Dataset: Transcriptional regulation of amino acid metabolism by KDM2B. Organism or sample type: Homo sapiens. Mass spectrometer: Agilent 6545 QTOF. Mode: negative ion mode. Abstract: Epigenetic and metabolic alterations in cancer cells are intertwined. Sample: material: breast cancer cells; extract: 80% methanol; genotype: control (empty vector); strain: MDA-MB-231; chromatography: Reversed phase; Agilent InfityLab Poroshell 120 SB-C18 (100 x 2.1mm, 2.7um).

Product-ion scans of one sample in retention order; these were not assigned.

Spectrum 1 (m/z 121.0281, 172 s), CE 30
strong (>30%): 121.0282
medium (5-30%): 71.1043
weak (<5%): 58.9931 93.0330 53.9528

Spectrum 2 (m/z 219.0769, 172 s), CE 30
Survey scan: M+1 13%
strong (>30%): 157.0766
medium (5-30%): 219.0762 158.0787 175.0874 201.0672

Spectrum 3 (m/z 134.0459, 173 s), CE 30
strong (>30%): 134.0464
medium (5-30%): 107.0350 75.0074 96.9575

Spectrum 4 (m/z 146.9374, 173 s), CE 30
strong (>30%): 102.9472 101.0036 63.5314 110.9431 54.6715 76.6068

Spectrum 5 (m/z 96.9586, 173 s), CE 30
strong (>30%): 78.9574 96.9583

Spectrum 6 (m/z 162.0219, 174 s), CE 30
strong (>30%): 101.0036 84.0440
medium (5-30%): 87.0051 162.0192 119.0140 117.9984 86.0085 72.9916 157.8621 116.9993 133.0309 158.9874 58.9931

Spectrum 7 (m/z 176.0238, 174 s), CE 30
strong (>30%): 101.0035 78.9573 146.0256 158.9246 100.0076
medium (5-30%): 146.9606 133.0293 145.0285 131.0152 72.9916 75.0074 174.0090

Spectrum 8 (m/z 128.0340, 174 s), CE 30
strong (>30%): 69.7058 128.0344
medium (5-30%): 90.4479 75.4636 57.8646

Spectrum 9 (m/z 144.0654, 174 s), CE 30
strong (>30%): 87.0244 101.0045
medium (5-30%): 100.0751 72.9786

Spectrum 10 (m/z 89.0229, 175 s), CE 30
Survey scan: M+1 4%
strong (>30%): 89.0233
weak (<5%): 71.0123 87.0075 60.9915 72.9526

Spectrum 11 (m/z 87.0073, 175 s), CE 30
strong (>30%): 87.0075
medium (5-30%): 72.6768

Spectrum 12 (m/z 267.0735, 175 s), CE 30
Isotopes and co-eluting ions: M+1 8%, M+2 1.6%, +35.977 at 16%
strong (>30%): 135.0295 267.0747

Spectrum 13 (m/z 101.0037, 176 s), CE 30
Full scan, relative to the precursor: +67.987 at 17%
strong (>30%): 101.0035
medium (5-30%): 71.8731 89.8504 61.2740 51.2745

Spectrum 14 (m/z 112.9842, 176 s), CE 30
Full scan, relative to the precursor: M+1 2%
strong (>30%): 68.9943

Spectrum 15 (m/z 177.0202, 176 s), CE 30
strong (>30%): 101.0036 78.9574 158.9247
medium (5-30%): 146.0260 175.0038 100.0078 133.0295 141.8672

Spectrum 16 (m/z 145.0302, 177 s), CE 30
strong (>30%): 145.0300
medium (5-30%): 101.0036 87.0244 112.8721 65.9073

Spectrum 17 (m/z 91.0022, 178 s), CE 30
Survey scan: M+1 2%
strong (>30%): 71.5339 63.1289 85.6149 84.7795

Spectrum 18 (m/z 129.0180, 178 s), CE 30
strong (>30%): 85.0281 88.0388 76.9527 62.9897

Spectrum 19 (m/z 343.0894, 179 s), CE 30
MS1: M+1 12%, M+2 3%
strong (>30%): 267.0745
medium (5-30%): 135.0294 75.0074 268.0753

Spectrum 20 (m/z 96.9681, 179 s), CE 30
strong (>30%): 78.9574

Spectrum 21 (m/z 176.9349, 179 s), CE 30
strong (>30%): 101.0036 78.9575 176.9346 146.0260 158.9247
medium (5-30%): 175.0041 100.0079 133.0297 131.0137 141.8672

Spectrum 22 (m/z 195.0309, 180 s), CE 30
strong (>30%): 160.8403
weak (<5%): 130.9908

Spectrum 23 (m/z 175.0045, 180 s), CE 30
strong (>30%): 146.9594 101.0036 146.0259 100.0077
medium (5-30%): 145.0285 72.9917 75.0074 130.9426 118.9647
weak (<5%): 130.0181

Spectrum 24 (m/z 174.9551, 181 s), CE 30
strong (>30%): 146.9594 101.0036 146.0258 100.0078
medium (5-30%): 145.0285 72.9918 131.0152 75.0074 118.9647 117.0353

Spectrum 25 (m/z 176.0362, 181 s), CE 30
strong (>30%): 101.0036 78.9574 146.0258
medium (5-30%): 158.9247 100.0078 133.0293 174.0088 176.0342 131.0138 145.0301
weak (<5%): 146.9609

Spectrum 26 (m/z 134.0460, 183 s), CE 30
strong (>30%): 134.0465
medium (5-30%): 107.0350 75.0302 92.0241 53.0084

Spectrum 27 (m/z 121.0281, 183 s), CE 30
strong (>30%): 121.0280
medium (5-30%): 71.8465 81.9556
weak (<5%): 89.3845

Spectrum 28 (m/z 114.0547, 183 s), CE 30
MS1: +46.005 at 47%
strong (>30%): 68.9943
medium (5-30%): 70.2003 84.8158 88.5124 77.4106

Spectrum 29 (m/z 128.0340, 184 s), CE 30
strong (>30%): 128.0344 72.3202
medium (5-30%): 113.9732 54.2954 65.4112 120.9019 57.2862 77.3951 69.6738 52.2003 106.1508

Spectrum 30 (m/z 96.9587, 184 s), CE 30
strong (>30%): 78.9574 96.9584

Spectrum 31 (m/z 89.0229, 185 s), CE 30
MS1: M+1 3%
strong (>30%): 89.0233
weak (<5%): 71.0123 72.9916 87.0075 60.9915

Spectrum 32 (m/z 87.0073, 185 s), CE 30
strong (>30%): 87.0076
medium (5-30%): 64.0397 72.9526 51.5241 66.8770

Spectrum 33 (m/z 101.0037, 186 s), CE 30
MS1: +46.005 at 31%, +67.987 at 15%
strong (>30%): 101.0036
medium (5-30%): 84.8966 94.9437 93.1181

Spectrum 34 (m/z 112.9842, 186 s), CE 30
strong (>30%): 68.9942
medium (5-30%): 70.0404 112.9837

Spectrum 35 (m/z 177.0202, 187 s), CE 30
strong (>30%): 101.0036 78.9574
medium (5-30%): 158.9247 146.0259 175.0039 100.0078 133.0296 131.0148
weak (<5%): 141.8672

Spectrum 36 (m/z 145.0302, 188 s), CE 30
strong (>30%): 145.0298
medium (5-30%): 101.0036 87.0244 91.9739 51.9992

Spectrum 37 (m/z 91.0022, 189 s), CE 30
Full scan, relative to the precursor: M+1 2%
strong (>30%): 72.5231

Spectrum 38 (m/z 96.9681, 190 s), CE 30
strong (>30%): 78.9574

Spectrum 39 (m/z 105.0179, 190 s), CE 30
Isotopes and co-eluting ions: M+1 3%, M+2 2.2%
strong (>30%): 105.0179 72.9916
medium (5-30%): 59.0125 75.0074 94.1217

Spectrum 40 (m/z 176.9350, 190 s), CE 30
strong (>30%): 101.0035 78.9573 146.0257 176.9344
medium (5-30%): 158.9245 175.0037 100.0076 133.0307 141.8667 131.0139

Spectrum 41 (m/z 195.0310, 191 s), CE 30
strong (>30%): 160.8403

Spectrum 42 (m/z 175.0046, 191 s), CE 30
strong (>30%): 146.9594 101.0037 146.0259
medium (5-30%): 100.0069 145.0287 118.9649 72.9918 130.9426 75.0074
weak (<5%): 130.0181

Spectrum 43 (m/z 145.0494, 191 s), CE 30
strong (>30%): 87.0244 101.0036
medium (5-30%): 77.0565 60.8949 76.8766

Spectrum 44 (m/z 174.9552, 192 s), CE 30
strong (>30%): 146.9593 101.0036 146.0259
medium (5-30%): 100.0078 145.0284 72.9916 118.9646 130.9426 75.0074

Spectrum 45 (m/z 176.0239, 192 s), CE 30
strong (>30%): 101.0036 78.9574 146.0258
medium (5-30%): 100.0078 158.9247 146.9593 145.0285 131.0139 133.0294 75.0074
weak (<5%): 174.0090 118.9647

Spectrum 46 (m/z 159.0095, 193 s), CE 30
strong (>30%): 159.0102
medium (5-30%): 101.0037 100.0068
weak (<5%): 130.9824 71.9610 97.0644 61.9871 72.9916 115.0190 141.8672 73.9793

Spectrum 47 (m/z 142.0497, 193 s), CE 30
strong (>30%): 142.0501 79.5227 59.5406 103.5672 55.2010 71.4015
medium (5-30%): 52.0248 76.9406 96.8127 82.1445

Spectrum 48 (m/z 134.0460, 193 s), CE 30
strong (>30%): 134.0466
medium (5-30%): 71.4399 91.5387 85.6826 107.0350 103.7895 86.8468 105.4705 84.5364

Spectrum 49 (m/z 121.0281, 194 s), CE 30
strong (>30%): 121.0281 69.7389
medium (5-30%): 87.7964
weak (<5%): 94.6915 61.3523 56.2301 93.8624

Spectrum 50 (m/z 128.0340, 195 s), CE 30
strong (>30%): 128.0344 71.5506 54.7929
medium (5-30%): 100.4274

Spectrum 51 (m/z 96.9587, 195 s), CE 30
strong (>30%): 78.9574 96.9583
